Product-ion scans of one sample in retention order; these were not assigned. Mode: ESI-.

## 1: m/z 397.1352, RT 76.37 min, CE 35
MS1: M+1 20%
{235.1590, 100},{379.1985, 87},{323.1606, 61},{361.1823, 50},{353.1175, 48},{161.0508, 21},{305.1684, 19},{244.8622, 16},{287.1511, 16},{221.1573, 15},{277.1765, 14},{118.9356, 14},{142.9497, 11},{216.9976, 11},{253.0342, 10},{199.0812, 10},{335.3667, 9},{329.1732, 9},{339.8345, 8},{295.0778, 8},{313.3169, 7},{153.0686, 6}

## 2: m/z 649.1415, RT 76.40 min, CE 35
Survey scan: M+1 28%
{605.2266, 100},{630.7926, 5},{603.2659, 3},{565.5301, 3},{587.5979, 3},{607.4164, 2},{517.3045, 2}

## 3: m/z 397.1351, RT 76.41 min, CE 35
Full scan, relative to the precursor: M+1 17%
{379.2707, 100},{235.1266, 84},{253.1052, 72},{361.1960, 51},{277.0862, 50},{161.0306, 48},{335.3948, 40},{305.1620, 39},{353.0528, 37},{287.2381, 27},{178.8841, 26},{245.1864, 24},{221.0655, 24},{323.1650, 23},{118.9106, 20},{142.9008, 20},{263.2072, 20},{113.0805, 14},{217.1082, 14},{312.9620, 14},{123.0762, 14},{319.1143, 13}

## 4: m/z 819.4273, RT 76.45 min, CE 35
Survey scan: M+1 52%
{454.1835, 100},{472.2360, 100},{704.1525, 69},{236.1275, 56},{775.2971, 11},{772.7806, 11},{801.0172, 10},{242.2898, 8},{796.2222, 8},{249.2467, 6},{310.3669, 5},{722.9382, 5},{364.2767, 5},{332.4078, 5},{762.0234, 4},{733.7531, 4},{274.2191, 3},{362.2024, 3},{801.8307, 3},{260.3011, 3},{380.2236, 3},{421.2638, 3}

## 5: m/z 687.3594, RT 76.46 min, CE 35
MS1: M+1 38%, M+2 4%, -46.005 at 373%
{624.1956, 100},{642.3077, 46},{641.6031, 46},{588.1448, 20},{643.7422, 12},{644.3975, 12},{586.0754, 10},{469.5073, 10},{670.1881, 8},{285.2933, 8},{576.2808, 7},{538.9520, 6},{668.4721, 5},{628.3677, 5},{666.1271, 5},{625.0508, 4},{542.4475, 4},{674.0441, 4},{516.5602, 4},{659.4296, 4},{211.0352, 4},{396.1350, 3}

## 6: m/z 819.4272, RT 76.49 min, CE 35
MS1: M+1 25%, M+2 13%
{472.2321, 100},{454.3270, 74},{236.1928, 43},{704.1956, 37},{775.7385, 9},{801.1915, 6},{757.0902, 5},{775.0768, 4},{253.0760, 4},{756.0216, 3},{798.7864, 3},{533.6029, 3},{458.3100, 3},{753.5259, 3},{760.8193, 2},{580.8887, 2},{643.1439, 2},{796.0281, 2}

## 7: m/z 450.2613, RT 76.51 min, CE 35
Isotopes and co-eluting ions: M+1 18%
{253.2516, 100},{282.2487, 7},{281.3501, 4}

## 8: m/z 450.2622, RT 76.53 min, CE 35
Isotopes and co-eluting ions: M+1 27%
{253.1861, 100},{282.2635, 6},{196.0096, 2},{281.2585, 2}

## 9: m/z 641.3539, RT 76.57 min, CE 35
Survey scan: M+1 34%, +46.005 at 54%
{624.3982, 100},{448.2151, 4},{598.5842, 4},{447.4627, 4},{406.3494, 3},{388.4772, 3},{597.9196, 2}

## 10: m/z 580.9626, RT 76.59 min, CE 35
{331.2553, 100},{381.0701, 87},{536.2699, 50},{269.1773, 47},{319.0383, 41},{168.9724, 40},{537.3042, 38},{534.1801, 34},{280.9990, 31},{484.3052, 28},{503.2886, 27},{327.3157, 24},{346.1052, 24},{493.0746, 22},{535.3921, 21},{344.0559, 18},{506.7256, 17},{445.6517, 17},{471.9805, 14},{563.1839, 14},{282.1567, 13},{390.3345, 12}

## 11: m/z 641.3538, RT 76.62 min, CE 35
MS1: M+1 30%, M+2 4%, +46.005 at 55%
{624.3931, 100},{598.2927, 4},{211.2224, 3},{596.4244, 3},{430.3907, 2}

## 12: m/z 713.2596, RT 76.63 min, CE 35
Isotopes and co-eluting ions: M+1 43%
{537.3703, 100},{505.2802, 93},{519.3300, 31},{369.2008, 18},{523.2643, 11},{383.2893, 8},{669.4162, 8},{698.3364, 8},{551.1694, 7},{311.0148, 6},{296.7718, 4},{636.4845, 4},{503.9456, 4},{506.4082, 4},{459.3706, 4},{668.5854, 3},{393.2484, 3},{355.3788, 3},{343.3674, 2},{615.5578, 2},{693.0015, 2},{695.4964, 2}

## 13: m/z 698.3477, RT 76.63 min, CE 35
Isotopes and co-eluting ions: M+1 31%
{272.2003, 100},{254.1891, 63},{425.4026, 57},{679.9743, 45},{306.1299, 43},{271.2863, 16},{210.1546, 14},{611.6798, 11},{639.0649, 11},{636.0839, 9},{595.0521, 9},{287.9595, 9},{590.8923, 9},{630.4880, 9},{635.2951, 8},{680.7541, 8},{628.9639, 7},{534.1260, 7},{568.9643, 7},{608.9566, 7},{653.4768, 6},{583.3155, 6}

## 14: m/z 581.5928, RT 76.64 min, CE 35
{381.1136, 100},{534.9105, 94},{280.7946, 92},{563.8614, 71},{331.0172, 68},{537.4227, 49},{168.8387, 48},{563.1022, 45},{549.3504, 40},{545.3301, 40},{430.8680, 31},{319.1325, 30},{268.9966, 25},{304.2035, 23},{542.7963, 21},{389.0717, 20},{351.3538, 20},{509.1999, 19},{401.1770, 18},{493.0757, 17},{526.3493, 17},{486.9764, 17}

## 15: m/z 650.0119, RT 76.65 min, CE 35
{631.2958, 100},{606.0798, 97},{605.1489, 79},{603.3079, 55},{415.2521, 43},{459.2058, 37},{589.2344, 32},{314.0503, 30},{566.0388, 27},{323.1478, 22},{529.4405, 21},{607.3691, 20},{511.8747, 18},{632.5267, 18},{628.9789, 17},{494.8470, 17},{614.6362, 17},{522.2027, 16},{573.2793, 16},{213.1997, 16},{620.6923, 15},{484.0115, 14}

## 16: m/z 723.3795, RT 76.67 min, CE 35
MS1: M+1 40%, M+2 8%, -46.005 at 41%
{677.1683, 100},{397.2258, 13},{487.4754, 4},{417.4984, 3},{293.2464, 3},{678.6642, 3},{663.3966, 3},{624.9878, 3},{703.3877, 2},{575.3670, 2},{469.4954, 2}

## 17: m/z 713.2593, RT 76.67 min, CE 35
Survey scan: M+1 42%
{537.2393, 100},{505.1871, 76},{519.3052, 21},{369.2306, 14},{698.2773, 8},{523.3050, 7},{383.1205, 7},{343.1135, 5},{551.3836, 5},{311.3561, 4},{506.1998, 4},{538.3223, 3},{460.3787, 3},{517.1614, 2},{381.2759, 2}

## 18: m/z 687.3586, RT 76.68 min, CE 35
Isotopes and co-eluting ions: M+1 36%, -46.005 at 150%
{623.5089, 100},{641.2170, 79},{633.3431, 5},{667.0310, 4},{597.4458, 4},{280.3170, 3},{525.3199, 3},{642.6573, 3},{268.9829, 3},{241.2743, 2},{387.0696, 2}

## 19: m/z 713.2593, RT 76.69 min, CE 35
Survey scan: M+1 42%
{537.3054, 100},{505.2592, 95},{538.2752, 40},{506.3386, 34},{519.2501, 25},{369.1718, 19},{520.3231, 13},{523.2527, 8},{698.2812, 7},{699.1762, 7},{551.4312, 6},{311.1984, 5},{370.2254, 4},{297.1402, 3},{524.3300, 3},{383.2975, 3},{343.3349, 3},{384.1230, 3},{207.0607, 2},{654.2154, 2}

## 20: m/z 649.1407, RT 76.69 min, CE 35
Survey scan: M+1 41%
{606.2431, 100},{631.8184, 14},{631.2152, 9},{613.1100, 9},{495.3559, 9},{617.4177, 8},{564.1686, 7},{628.0900, 7},{591.6661, 6},{514.2501, 6},{603.3420, 6},{307.1546, 6},{346.1688, 5},{286.0974, 4},{485.3546, 4},{632.4487, 4},{505.3647, 4},{523.4478, 4},{524.9695, 4},{554.2880, 4},{562.0560, 4},{225.2195, 3}

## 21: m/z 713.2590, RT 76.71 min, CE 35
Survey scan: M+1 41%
{537.2661, 100},{505.2562, 84},{538.2358, 42},{506.2839, 34},{519.2588, 23},{369.2632, 16},{520.3660, 11},{523.2895, 10},{698.2056, 9},{297.0342, 6},{699.2275, 6},{551.3226, 5},{370.2167, 5},{383.1711, 5},{524.3918, 4},{311.2727, 4},{343.3142, 3},{207.1500, 2},{552.2509, 2}

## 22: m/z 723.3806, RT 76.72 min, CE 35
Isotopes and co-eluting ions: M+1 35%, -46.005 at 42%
{677.1514, 100},{678.9940, 15},{397.1046, 11},{661.3679, 7},{664.7114, 5},{704.8405, 5},{687.1295, 5},{415.2943, 4},{501.0984, 4},{703.9315, 3},{523.3600, 3},{663.2064, 2},{479.2492, 2}

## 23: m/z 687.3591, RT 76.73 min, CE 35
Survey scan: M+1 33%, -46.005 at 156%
{623.3409, 100},{641.1419, 74},{642.9604, 10},{279.3421, 6},{529.0350, 4},{642.1364, 4},{501.3073, 3},{655.2763, 3},{244.2765, 2},{667.1698, 2},{280.1392, 2},{644.2822, 2},{523.1087, 2},{603.2648, 2},{488.5563, 2}

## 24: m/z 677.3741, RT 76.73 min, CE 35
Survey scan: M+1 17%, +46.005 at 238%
{397.1528, 100},{623.3028, 48},{415.1612, 44},{235.1109, 21},{633.5045, 15},{593.1172, 14},{640.9045, 13},{630.8452, 12},{305.0169, 10},{517.4999, 9},{626.8697, 9},{255.2793, 8},{211.0247, 7},{619.6556, 7},{580.2621, 7},{618.2449, 6},{503.2482, 6},{340.1468, 6},{358.3125, 5},{639.3168, 5},{299.3415, 5},{613.0604, 5}

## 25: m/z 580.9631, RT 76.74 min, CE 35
{281.0754, 100},{537.1564, 90},{563.4619, 54},{562.8473, 52},{381.0844, 41},{516.5862, 39},{503.7324, 35},{534.9904, 32},{255.1898, 27},{518.4737, 27},{534.3770, 25},{355.0950, 24},{508.7577, 24},{169.0706, 24},{269.1684, 22},{285.0432, 21},{506.3339, 21},{551.3332, 19},{331.0637, 16},{397.3177, 15},{536.5394, 15},{492.1556, 13}

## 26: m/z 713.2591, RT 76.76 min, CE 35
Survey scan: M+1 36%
{538.2881, 100},{506.2695, 95},{539.2994, 57},{537.3655, 38},{507.2835, 37},{505.1574, 36},{520.2092, 23},{369.3953, 17},{521.2794, 16},{370.1491, 14},{699.3896, 13},{523.7802, 10},{700.4009, 9},{524.5268, 9},{519.0596, 7},{384.3188, 7},{525.2590, 6},{371.2519, 6},{562.4778, 5},{552.4515, 5},{668.9733, 5},{696.5926, 5}

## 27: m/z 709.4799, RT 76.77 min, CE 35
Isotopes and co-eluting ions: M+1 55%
{279.3348, 100},{448.3793, 14},{447.3035, 13},{663.9855, 7},{545.6376, 5},{520.9995, 5},{692.3275, 5},{665.9833, 4},{387.8402, 3},{478.1315, 3},{471.3475, 3},{457.5480, 3},{565.8340, 2}

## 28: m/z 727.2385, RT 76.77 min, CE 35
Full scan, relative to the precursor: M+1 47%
{663.1060, 100},{551.2020, 67},{501.0198, 66},{683.3221, 36},{666.5270, 34},{416.4323, 32},{708.3223, 27},{533.2334, 27},{611.5126, 25},{651.1756, 25},{410.7385, 25},{214.9113, 24},{659.5377, 24},{707.0881, 24},{709.2275, 23},{637.0709, 21},{255.8229, 20},{278.3221, 20},{643.0748, 20},{353.3660, 18},{656.0873, 18},{703.6008, 17}

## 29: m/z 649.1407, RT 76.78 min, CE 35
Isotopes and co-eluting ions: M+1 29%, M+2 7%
{606.3959, 100},{619.3063, 9},{540.9606, 9},{605.5880, 8},{604.7502, 7},{586.9081, 7},{569.4634, 6},{387.2562, 6},{595.2961, 5},{300.0080, 5},{604.1124, 5},{632.7117, 4},{613.9919, 4},{243.9903, 4},{562.3911, 4},{636.1100, 4},{462.8397, 4},{456.4033, 4},{479.2295, 4},{303.1993, 4},{377.0212, 3},{611.8544, 3}

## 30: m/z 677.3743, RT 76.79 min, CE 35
{397.1802, 100},{415.0962, 44},{623.3784, 27},{593.1729, 17},{659.7170, 12},{420.9949, 10},{441.4240, 10},{573.2823, 7},{430.8420, 6},{612.6746, 6},{287.2745, 5},{513.2906, 5},{342.7789, 5},{594.1360, 5},{577.3727, 5},{635.2446, 5},{429.4825, 4},{503.3100, 4},{609.1734, 4},{639.2772, 4},{591.4809, 4},{641.3347, 4}

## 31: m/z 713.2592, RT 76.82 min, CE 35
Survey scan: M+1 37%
{506.3239, 100},{538.3037, 87},{539.2795, 56},{507.3424, 51},{505.2088, 35},{537.2409, 27},{370.2334, 22},{520.2340, 21},{699.3070, 20},{521.3362, 19},{552.3815, 11},{700.2638, 10},{383.4138, 10},{519.2319, 9},{343.2890, 8},{371.0559, 7},{525.4666, 7},{369.2425, 7},{524.4046, 6},{669.2133, 5},{668.4556, 3},{553.6229, 3}

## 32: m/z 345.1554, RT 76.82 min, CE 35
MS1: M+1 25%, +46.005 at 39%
{183.1005, 100},{160.9669, 42},{327.3054, 37},{301.0489, 28},{326.3445, 13},{158.9869, 10},{313.1059, 8},{239.2082, 8},{145.1019, 7},{299.3739, 6},{317.3219, 6},{281.1810, 6},{269.2997, 5},{287.1830, 5},{283.3080, 5},{255.1343, 5},{113.0981, 4},{325.2415, 4},{204.2405, 3},{285.0465, 3},{329.1086, 3},{221.1859, 3}

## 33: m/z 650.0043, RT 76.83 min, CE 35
{606.2900, 100},{604.9481, 17},{570.0661, 13},{312.9644, 11},{393.2814, 11},{631.6345, 11},{439.2246, 8},{603.3822, 8},{589.2153, 7},{473.2647, 6},{630.1015, 6},{589.8533, 6},{418.4201, 6},{632.4887, 6},{591.7985, 5},{311.2984, 5},{628.5881, 4},{561.4940, 4},{437.7889, 4},{337.2538, 4},{469.3386, 4},{407.2617, 3}

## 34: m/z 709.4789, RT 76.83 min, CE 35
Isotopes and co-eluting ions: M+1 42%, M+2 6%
{279.2640, 100},{280.3373, 46},{664.0959, 12},{448.4464, 8},{447.3849, 6},{666.4898, 5},{667.3762, 5},{477.1447, 3},{479.4201, 3},{429.2421, 3},{267.9971, 3}

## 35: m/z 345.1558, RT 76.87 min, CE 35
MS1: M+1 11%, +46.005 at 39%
{183.1429, 100},{327.1754, 69},{160.9817, 61},{301.0344, 20},{100.9927, 11},{113.0150, 8},{298.9020, 7},{254.8662, 7},{216.1422, 6},{143.1052, 6},{261.1069, 6},{159.0668, 5},{283.2454, 4},{303.1107, 4},{174.9990, 4},{162.9890, 3},{119.1156, 3},{280.7495, 3},{325.3050, 3},{230.9888, 3},{212.1002, 3},{147.0480, 3}

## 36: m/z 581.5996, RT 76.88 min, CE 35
{281.0666, 100},{381.0579, 72},{563.3856, 51},{535.1801, 40},{331.1982, 39},{537.4070, 32},{493.3657, 29},{521.4393, 20},{461.2656, 14},{543.1048, 13},{319.0772, 13},{546.3798, 12},{523.1827, 12},{332.1447, 12},{169.1021, 11},{505.4016, 11},{483.3878, 11},{219.1219, 11},{297.0078, 10},{414.1232, 10},{524.6457, 10},{342.9395, 9}

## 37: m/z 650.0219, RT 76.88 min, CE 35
{606.4112, 100},{632.3350, 65},{605.1661, 46},{589.1476, 40},{631.4390, 26},{305.9501, 23},{495.0331, 21},{568.4576, 19},{523.3513, 18},{545.3635, 16},{493.3269, 16},{607.3526, 15},{487.4465, 15},{570.5350, 15},{566.1522, 14},{627.9981, 13},{603.3367, 13},{613.3714, 13},{398.4080, 11},{619.3860, 10},{555.1140, 10},{543.1445, 10}

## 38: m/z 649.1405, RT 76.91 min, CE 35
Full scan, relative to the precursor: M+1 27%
{605.1767, 100},{630.5161, 4},{589.1301, 3},{586.7675, 3},{591.6954, 3},{602.8298, 3},{547.2202, 2},{269.0091, 2},{607.1204, 2},{425.7188, 2},{631.4075, 2},{629.0505, 2}

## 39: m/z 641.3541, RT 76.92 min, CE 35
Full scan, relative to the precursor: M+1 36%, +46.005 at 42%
{623.3079, 100},{605.4316, 3},{387.3521, 3},{211.2630, 3},{469.2914, 2},{447.1753, 2}

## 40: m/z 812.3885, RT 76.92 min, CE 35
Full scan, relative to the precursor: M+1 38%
{750.2704, 100},{282.1624, 46},{766.2143, 18},{768.4030, 14},{518.3404, 11},{794.3630, 10},{767.4440, 9},{249.2368, 9},{500.1564, 9},{484.2184, 6},{793.0193, 5},{482.2227, 5},{481.2208, 4},{248.1101, 4},{797.6478, 4},{663.0490, 3},{734.4378, 3},{743.2772, 3},{752.2012, 3},{471.4088, 3},{485.1954, 3},{268.2342, 2}

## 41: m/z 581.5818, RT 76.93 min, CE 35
{563.2690, 100},{537.3788, 77},{280.9745, 71},{381.0459, 61},{535.3801, 45},{331.0580, 38},{487.2866, 36},{545.2697, 32},{407.2927, 31},{318.7950, 26},{501.0743, 25},{507.5223, 25},{526.1924, 25},{449.4595, 23},{269.0991, 23},{430.9707, 23},{493.2318, 21},{553.5540, 18},{355.1442, 17},{521.4227, 17},{509.6193, 16},{332.0435, 16}

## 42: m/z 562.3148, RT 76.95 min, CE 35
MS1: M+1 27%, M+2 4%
{502.2536, 100},{269.1138, 11},{431.2100, 3}

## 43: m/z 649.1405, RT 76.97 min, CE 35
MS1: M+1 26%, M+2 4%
{605.2740, 100},{373.3386, 2},{613.4039, 2},{577.3918, 2},{631.3792, 2}

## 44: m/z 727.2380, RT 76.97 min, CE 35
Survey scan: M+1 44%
{501.2662, 100},{551.3112, 94},{662.9454, 34},{683.3312, 34},{519.3907, 22},{443.3774, 16},{367.0213, 16},{395.2182, 14},{709.4122, 11},{284.2479, 11},{295.2488, 11},{547.0349, 10},{371.2828, 10},{533.4009, 10},{593.0821, 9},{457.2427, 9},{309.1163, 8},{638.1486, 8},{680.3232, 7},{353.3206, 7},{667.5405, 7},{340.0680, 7}

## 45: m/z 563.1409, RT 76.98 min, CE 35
{502.2795, 100},{269.0641, 50},{503.3470, 16},{431.1873, 8}

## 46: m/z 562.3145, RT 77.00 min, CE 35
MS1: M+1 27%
{502.2867, 100},{269.1555, 19},{431.2333, 3}

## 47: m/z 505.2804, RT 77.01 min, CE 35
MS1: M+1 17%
{431.2587, 100},{413.3698, 52},{145.0214, 5},{443.2244, 3},{459.0249, 3},{461.3711, 3}

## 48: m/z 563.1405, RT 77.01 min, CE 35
{502.2772, 100},{269.1701, 72},{503.2361, 15},{431.2011, 14},{311.1729, 3}

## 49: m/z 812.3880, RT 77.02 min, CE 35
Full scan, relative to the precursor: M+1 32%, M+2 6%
{750.4866, 100},{282.2339, 56},{768.3613, 17},{794.2577, 11},{248.2697, 8},{500.2957, 8},{249.2716, 7},{718.2680, 7},{792.9007, 6},{765.9872, 6},{707.4468, 5},{744.1391, 4},{454.4803, 3},{776.3685, 3},{760.3578, 3},{482.0817, 2},{517.9630, 2},{445.9558, 2},{767.1937, 2},{748.2144, 2},{253.0122, 2},{405.1397, 2}

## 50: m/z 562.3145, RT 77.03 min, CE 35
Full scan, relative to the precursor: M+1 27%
{269.0320, 100},{503.3659, 34},{502.2698, 29},{431.1549, 14},{270.0655, 5},{443.1489, 3},{311.1782, 3},{413.2327, 2},{545.3685, 2}

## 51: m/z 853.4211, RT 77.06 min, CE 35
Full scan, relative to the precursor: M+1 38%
{835.4852, 100},{773.5221, 92},{735.4513, 84},{793.5170, 45},{809.2269, 43},{775.4621, 42},{790.8739, 31},{588.2210, 29},{791.4783, 27},{704.7499, 27},{805.4365, 24},{817.4097, 21},{810.4544, 21},{515.3922, 20},{755.5923, 20},{605.0055, 20},{797.5204, 19},{471.2265, 18},{749.5994, 16},{737.5215, 16},{648.9156, 15},{276.2357, 15}

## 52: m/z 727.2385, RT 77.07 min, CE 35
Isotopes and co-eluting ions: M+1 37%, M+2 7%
{502.1172, 100},{551.2267, 79},{552.2975, 79},{501.2815, 73},{709.3488, 72},{710.2520, 47},{396.2994, 45},{684.4826, 43},{306.2890, 39},{520.2076, 26},{490.1731, 25},{681.8987, 21},{340.2202, 16},{341.1496, 15},{395.2349, 15},{534.1251, 15},{519.2833, 15},{683.2024, 14},{295.1668, 13},{456.3212, 13},{605.7915, 12},{611.5340, 12}

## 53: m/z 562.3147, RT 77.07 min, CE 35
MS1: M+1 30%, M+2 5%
{269.0332, 100},{503.3441, 24},{502.2634, 18},{431.2014, 16},{270.0259, 8},{311.1736, 4},{443.2121, 3},{545.4998, 3}

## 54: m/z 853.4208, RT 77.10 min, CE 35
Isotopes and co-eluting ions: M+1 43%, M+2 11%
{835.2484, 100},{735.4661, 60},{793.3298, 49},{679.4171, 37},{717.5226, 32},{705.1089, 30},{808.9943, 28},{791.2573, 27},{273.1610, 25},{817.2820, 23},{724.8174, 21},{749.5645, 20},{601.5176, 16},{421.2990, 13},{773.4094, 12},{755.1006, 10},{266.8417, 10},{390.0188, 10},{339.3021, 9},{466.3019, 9},{473.2283, 8},{804.9639, 8}

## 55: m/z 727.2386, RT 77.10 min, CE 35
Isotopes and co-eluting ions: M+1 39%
{552.2129, 100},{502.2348, 98},{501.2139, 97},{551.2253, 81},{515.8610, 36},{709.2711, 25},{684.5125, 19},{369.1715, 19},{519.5613, 17},{475.4022, 15},{681.8134, 14},{306.1098, 13},{342.1609, 13},{409.2217, 13},{447.1490, 12},{534.4814, 11},{457.3377, 11},{395.8339, 11},{395.1673, 10},{504.3564, 10},{605.6178, 10},{710.2171, 10}

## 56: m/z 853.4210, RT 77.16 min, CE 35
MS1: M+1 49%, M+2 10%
{836.4411, 100},{808.4003, 77},{794.4291, 60},{736.3194, 49},{776.5916, 31},{818.3680, 25},{524.0253, 16},{703.0453, 16},{792.4335, 16},{820.3572, 16},{718.4719, 15},{720.4887, 13},{793.5028, 13},{486.0964, 13},{810.3975, 11},{693.6671, 8},{811.7492, 8},{750.5283, 8},{278.2933, 7},{699.9992, 7},{738.3317, 7},{763.2313, 6}

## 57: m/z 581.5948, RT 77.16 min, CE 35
{331.0837, 100},{537.1823, 66},{281.1034, 64},{381.0005, 53},{538.1442, 40},{493.5862, 40},{564.5072, 37},{318.8887, 34},{545.1613, 33},{535.1837, 32},{168.8960, 29},{535.9348, 29},{431.2368, 28},{461.3101, 26},{339.0265, 25},{218.9878, 24},{519.1123, 24},{562.9925, 24},{541.5255, 20},{509.2033, 19},{332.0675, 18},{503.2100, 16}

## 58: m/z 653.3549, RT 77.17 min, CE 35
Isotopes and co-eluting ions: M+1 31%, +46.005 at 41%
{635.3415, 100},{609.4474, 21},{509.1771, 11},{417.2418, 11},{617.0901, 10},{607.3358, 10},{399.3463, 10},{211.2410, 7},{567.1246, 6},{441.0701, 6},{459.1452, 5},{409.4330, 5},{528.8875, 4},{465.0760, 3},{520.9758, 3},{355.1677, 3},{223.2135, 3},{489.5568, 3},{353.2107, 3},{389.4116, 2},{547.1475, 2},{625.1566, 2}

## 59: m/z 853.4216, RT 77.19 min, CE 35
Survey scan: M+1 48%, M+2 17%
{836.2859, 100},{808.3299, 53},{750.2344, 39},{806.0225, 31},{774.4029, 30},{736.4211, 26},{290.0100, 26},{776.6893, 21},{517.2682, 19},{792.3144, 19},{756.5511, 17},{834.7807, 17},{809.9492, 15},{524.1058, 15},{718.2085, 14},{558.1744, 13},{814.5261, 11},{825.7209, 10},{478.5796, 10},{791.5877, 10},{758.7418, 9},{668.8123, 9}

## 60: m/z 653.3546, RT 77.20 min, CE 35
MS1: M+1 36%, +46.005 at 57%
{635.5094, 100},{609.2115, 43},{634.8676, 16},{508.9437, 13},{577.2602, 10},{417.3000, 7},{564.9931, 6},{459.1727, 6},{223.0958, 6},{491.3776, 5},{323.1030, 4},{610.5670, 4},{533.1370, 4},{405.1674, 4},{607.2229, 3},{355.3474, 3},{545.3434, 3},{423.3043, 2},{474.2101, 2}

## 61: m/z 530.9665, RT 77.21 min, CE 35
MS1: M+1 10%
{512.3376, 100},{484.5079, 67},{494.3061, 50},{331.0549, 50},{381.0556, 50},{471.4560, 49},{470.2126, 45},{513.3923, 39},{281.1720, 39},{438.9224, 38},{498.5043, 35},{310.2083, 30},{487.3293, 29},{507.2518, 29},{269.0104, 28},{261.1165, 25},{486.4244, 22},{515.4346, 21},{417.4086, 17},{495.3945, 16},{468.5611, 14},{454.3057, 14}

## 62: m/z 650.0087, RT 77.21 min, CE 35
{605.3034, 100},{606.2737, 63},{604.2433, 37},{589.1280, 25},{381.2710, 20},{447.1952, 17},{566.1353, 14},{539.3051, 14},{419.3834, 13},{629.9553, 11},{631.4034, 10},{587.7018, 9},{346.3075, 9},{490.2603, 9},{520.4543, 8},{363.4417, 8},{632.1171, 7},{591.8081, 7},{571.5104, 7},{415.2337, 7},{576.3273, 6},{465.2326, 6}

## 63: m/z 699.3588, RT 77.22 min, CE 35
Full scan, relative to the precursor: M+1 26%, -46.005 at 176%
{653.2610, 100},{635.4008, 75},{681.2272, 63},{615.2628, 32},{529.3876, 29},{473.3371, 28},{610.9772, 24},{279.3144, 23},{412.2957, 21},{361.3145, 17},{456.0614, 13},{488.3942, 12},{318.0944, 12},{434.8193, 12},{655.2665, 12},{417.3128, 11},{253.1618, 10},{445.4320, 10},{233.1264, 10},{511.3995, 10},{663.5942, 10},{596.0650, 9}

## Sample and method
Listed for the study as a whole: Petroselinum crispum, blank sample
Acquired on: LTQ-FT (Thermo Fisher Scientific)
Run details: organism: Petroselinum crispum; treatment: greenhouse grown; cultivar: Paramount; tissue: shoot
Dataset: LC-MS analysis of parsley
